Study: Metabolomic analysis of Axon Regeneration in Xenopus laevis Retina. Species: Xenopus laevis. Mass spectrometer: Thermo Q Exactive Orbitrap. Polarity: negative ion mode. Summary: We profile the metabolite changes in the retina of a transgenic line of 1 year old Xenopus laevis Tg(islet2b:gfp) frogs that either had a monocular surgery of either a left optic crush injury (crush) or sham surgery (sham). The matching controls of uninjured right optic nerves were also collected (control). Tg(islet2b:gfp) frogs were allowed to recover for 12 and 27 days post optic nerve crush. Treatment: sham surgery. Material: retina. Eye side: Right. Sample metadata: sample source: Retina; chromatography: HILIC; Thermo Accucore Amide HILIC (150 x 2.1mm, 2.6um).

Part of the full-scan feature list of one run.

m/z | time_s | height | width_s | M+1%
91.8757 | 194 | 1.9e4 | 7 | -
87.7251 | 194 | 1.7e4 | 7 | -
180.9887 | 194 | 1.5e4 | 6 | -
87.7300 | 194 | 1.2e4 | 8 | -
134.8651 | 198 | 3.2e5 | 4 | -
157.8716 | 198 | 2.2e5 | 3 | -
219.0968 | 198 | 2.1e5 | 4 | -
193.8152 | 198 | 1.9e5 | 4 | -
165.0006 | 198 | 1.2e5 | 7 | -
260.1408 | 198 | 4.3e4 | 4 | -
231.0711 | 198 | 2.2e4 | 9 | -
312.9732 | 198 | 1.4e4 | 12 | -
242.8877 | 198 | 8.8e3 | 7 | -
245.9887 | 199 | 6.3e3 | 6 | -
176.8169 | 201 | 3.1e5 | 8 | -
212.8846 | 201 | 2.9e5 | 8 | -
191.8549 | 201 | 2.7e5 | 7 | -
249.8492 | 201 | 2.6e5 | 4 | -
136.8612 | 201 | 2.6e5 | 4 | -
186.1033 | 201 | 2.6e5 | 4 | -
209.8337 | 201 | 2.4e5 | 6 | -
214.1349 | 201 | 2.4e5 | 7 | -
157.8705 | 201 | 2.2e5 | 7 | -
262.9765 | 201 | 2.1e5 | 4 | -
239.9039 | 201 | 2.0e5 | 6 | -
200.1191 | 201 | 2.0e5 | 7 | -
159.8689 | 201 | 2.0e5 | 7 | -
82.9530 | 201 | 1.9e5 | 6 | -
218.8172 | 201 | 1.9e5 | 5 | -
186.8973 | 201 | 1.9e5 | 8 | -
125.8994 | 201 | 1.9e5 | 6 | -
224.9089 | 201 | 1.9e5 | 6 | -
208.9878 | 201 | 1.9e5 | 4 | -
239.7606 | 201 | 1.9e5 | 4 | -
138.8594 | 201 | 1.8e5 | 8 | -
220.8143 | 201 | 1.7e5 | 4 | -
243.7556 | 201 | 1.7e5 | 4 | -
119.9461 | 201 | 1.5e5 | 6 | -
251.8463 | 201 | 1.5e5 | 7 | -
213.8831 | 201 | 1.5e5 | 8 | -
207.9185 | 201 | 1.4e5 | 9 | -
105.0183 | 201 | 1.4e5 | 4 | -
125.8982 | 201 | 1.4e5 | 6 | -
164.8356 | 201 | 1.4e5 | 4 | -
185.8654 | 201 | 1.4e5 | 6 | -
421.2276 | 201 | 1.4e5 | 4 | 26
84.9895 | 201 | 1.3e5 | 4 | -
277.1311 | 201 | 1.3e5 | 4 | 19
244.8071 | 201 | 1.2e5 | 6 | -
227.7941 | 201 | 1.2e5 | 8 | -
224.9829 | 201 | 1.2e5 | 4 | -
436.0723 | 201 | 1.1e5 | 9 | 19
267.7486 | 201 | 1.1e5 | 9 | -
173.0847 | 201 | 1.1e5 | 3 | -
265.1484 | 201 | 1.1e5 | 4 | -
194.9883 | 201 | 1.1e5 | 7 | -
159.8781 | 201 | 1.0e5 | 6 | -
219.8553 | 201 | 1.0e5 | 9 | -
263.1155 | 201 | 1.0e5 | 4 | -
300.9800 | 201 | 1.0e5 | 9 | -
85.9985 | 201 | 9.8e4 | 6 | -
246.8053 | 201 | 9.6e4 | 6 | -
102.9558 | 201 | 9.2e4 | 5 | -
386.0754 | 201 | 9.1e4 | 7 | 14
124.9831 | 201 | 8.6e4 | 6 | -
180.8783 | 201 | 8.5e4 | 6 | -
180.8120 | 201 | 8.5e4 | 9 | -
109.9986 | 201 | 7.9e4 | 8 | -
269.7466 | 201 | 7.2e4 | 6 | -
105.9594 | 201 | 6.9e4 | 5 | -
142.8959 | 201 | 6.9e4 | 7 | -
188.8945 | 201 | 6.9e4 | 6 | -
110.9748 | 201 | 6.8e4 | 6 | -
300.0973 | 201 | 6.7e4 | 6 | -
236.0810 | 201 | 6.5e4 | 8 | -
213.9165 | 201 | 6.4e4 | 6 | -
273.8278 | 201 | 6.3e4 | 6 | -
89.0233 | 201 | 5.9e4 | 4 | -
84.9500 | 201 | 5.9e4 | 7 | -
220.8345 | 201 | 5.8e4 | 9 | -
127.8965 | 201 | 5.8e4 | 6 | -
292.8969 | 201 | 5.7e4 | 6 | -
275.8247 | 201 | 5.7e4 | 9 | -
98.9480 | 201 | 5.3e4 | 6 | -
245.7526 | 201 | 5.2e4 | 4 | -
170.8703 | 201 | 5.1e4 | 7 | -
233.8086 | 201 | 5.0e4 | 6 | -
161.8493 | 201 | 4.9e4 | 7 | -
117.0184 | 201 | 4.4e4 | 4 | -
163.9076 | 201 | 4.3e4 | 6 | -
438.2441 | 201 | 4.1e4 | 10 | -
362.9704 | 201 | 4.1e4 | 4 | -
159.8862 | 201 | 4.1e4 | 8 | -
232.8589 | 201 | 3.7e4 | 6 | -
177.8444 | 201 | 3.7e4 | 6 | -
242.8962 | 201 | 3.7e4 | 6 | -
253.8434 | 201 | 3.7e4 | 9 | -
199.8233 | 201 | 3.5e4 | 6 | -
258.8299 | 201 | 3.4e4 | 6 | -
200.9978 | 201 | 3.3e4 | 9 | -
368.0846 | 201 | 3.2e4 | 17 | -
168.8863 | 201 | 3.1e4 | 14 | -
307.9613 | 201 | 3.0e4 | 6 | -
325.1848 | 201 | 2.9e4 | 13 | -
259.0014 | 201 | 2.7e4 | 7 | -
103.0139 | 201 | 2.7e4 | 5 | -
293.1798 | 201 | 2.5e4 | 9 | -
298.9436 | 201 | 2.5e4 | 5 | -
308.9819 | 201 | 2.4e4 | 9 | -
217.8655 | 201 | 2.3e4 | 6 | -
210.8672 | 201 | 2.2e4 | 9 | -
311.1692 | 201 | 2.1e4 | 5 | -
346.8725 | 201 | 2.1e4 | 9 | -
118.9914 | 201 | 2.0e4 | 8 | -
594.3229 | 201 | 1.9e4 | 9 | -
109.9979 | 201 | 1.9e4 | 13 | -
339.2005 | 201 | 1.8e4 | 7 | -
536.0660 | 201 | 1.8e4 | 6 | -
130.9917 | 201 | 1.6e4 | 6 | -
226.9784 | 201 | 1.6e4 | 6 | -
87.0076 | 201 | 1.1e4 | 8 | -
107.9928 | 203 | 8.1e4 | 6 | -
144.9225 | 205 | 1.3e4 | 4 | -
112.9869 | 205 | 1.1e4 | 4 | -
167.8359 | 205 | 6.0e3 | 3 | -
216.8766 | 206 | 1.5e5 | 5 | -
186.1031 | 207 | 2.2e5 | 5 | -
336.0782 | 207 | 1.9e5 | 4 | -
193.8151 | 207 | 1.4e5 | 3 | -
186.0014 | 207 | 1.2e5 | 3 | -
352.0730 | 207 | 9.0e4 | 6 | -
135.0038 | 207 | 8.8e4 | 3 | -
196.8103 | 207 | 6.9e4 | 7 | -
188.8946 | 207 | 1.8e4 | 3 | -
118.9914 | 207 | 1.3e4 | 3 | -
105.0181 | 208 | 1.6e5 | 8 | -
134.8638 | 209 | 2.9e5 | 6 | -
224.8268 | 211 | 3.2e5 | 4 | -
277.1310 | 211 | 3.0e5 | 3 | -
221.8005 | 211 | 2.8e5 | 3 | -
185.8653 | 211 | 2.8e5 | 3 | -
223.7985 | 211 | 2.5e5 | 5 | -
328.1284 | 211 | 2.5e5 | 3 | -
241.7581 | 211 | 2.5e5 | 5 | -
209.8336 | 211 | 2.3e5 | 4 | -
135.0749 | 211 | 2.1e5 | 4 | -
244.9856 | 211 | 2.0e5 | 3 | -
125.8993 | 211 | 1.9e5 | 3 | -
243.7556 | 211 | 1.8e5 | 4 | -
239.7604 | 211 | 1.8e5 | 3 | -
178.8798 | 211 | 1.8e5 | 3 | -
228.9942 | 211 | 1.7e5 | 3 | -
386.0753 | 211 | 1.7e5 | 9 | -
381.1607 | 211 | 1.6e5 | 4 | -
314.1127 | 211 | 1.6e5 | 6 | -
129.9749 | 211 | 1.5e5 | 4 | -
226.8239 | 211 | 1.5e5 | 3 | -
194.9883 | 211 | 1.4e5 | 6 | -
219.8554 | 211 | 1.3e5 | 5 | -
220.8141 | 211 | 1.3e5 | 4 | -
172.0648 | 211 | 1.3e5 | 5 | -
248.9736 | 211 | 1.2e5 | 5 | -
188.8610 | 211 | 1.2e5 | 3 | -
224.8034 | 211 | 1.2e5 | 7 | -
262.9764 | 211 | 1.1e5 | 3 | -
180.8991 | 211 | 9.5e4 | 4 | -
235.9262 | 211 | 8.1e4 | 4 | -
208.9876 | 211 | 6.9e4 | 4 | -
307.9614 | 211 | 6.5e4 | 5 | -
259.0014 | 211 | 5.3e4 | 5 | -
227.7938 | 211 | 4.5e4 | 5 | -
158.8460 | 212 | 2.9e5 | 8 | -
345.1838 | 212 | 2.4e5 | 12 | -
203.7989 | 212 | 1.8e5 | 6 | -
181.0363 | 212 | 1.7e5 | 5 | -
167.9313 | 212 | 1.6e5 | 6 | -
166.8326 | 212 | 1.5e5 | 4 | -
144.9910 | 212 | 1.3e5 | 9 | -
119.9460 | 212 | 1.3e5 | 6 | -
170.8702 | 212 | 1.0e5 | 5 | -
146.9378 | 212 | 1.0e5 | 8 | -
128.9320 | 212 | 7.7e4 | 12 | -
172.8673 | 212 | 6.1e4 | 4 | -
250.1120 | 212 | 6.0e4 | 9 | -
137.0082 | 213 | 3.1e5 | 5 | -
789.5175 | 213 | 1.0e5 | 13 | -
87.7224 | 213 | 5.4e4 | 13 | -
87.7256 | 215 | 9.7e4 | 6 | -
84.0079 | 217 | 3.0e5 | 10 | -
94.9797 | 217 | 2.8e5 | 4 | -
135.0749 | 217 | 2.8e5 | 6 | -
421.2274 | 217 | 2.7e5 | 10 | -
234.9876 | 217 | 2.6e5 | 7 | -
209.0679 | 217 | 2.2e5 | 7 | -
129.0547 | 217 | 2.1e5 | 5 | -
293.1763 | 217 | 1.9e5 | 7 | -
195.0506 | 217 | 1.7e5 | 13 | -
126.9349 | 217 | 1.5e5 | 5 | -
140.9852 | 217 | 1.5e5 | 3 | -
206.0125 | 217 | 1.2e5 | 10 | -
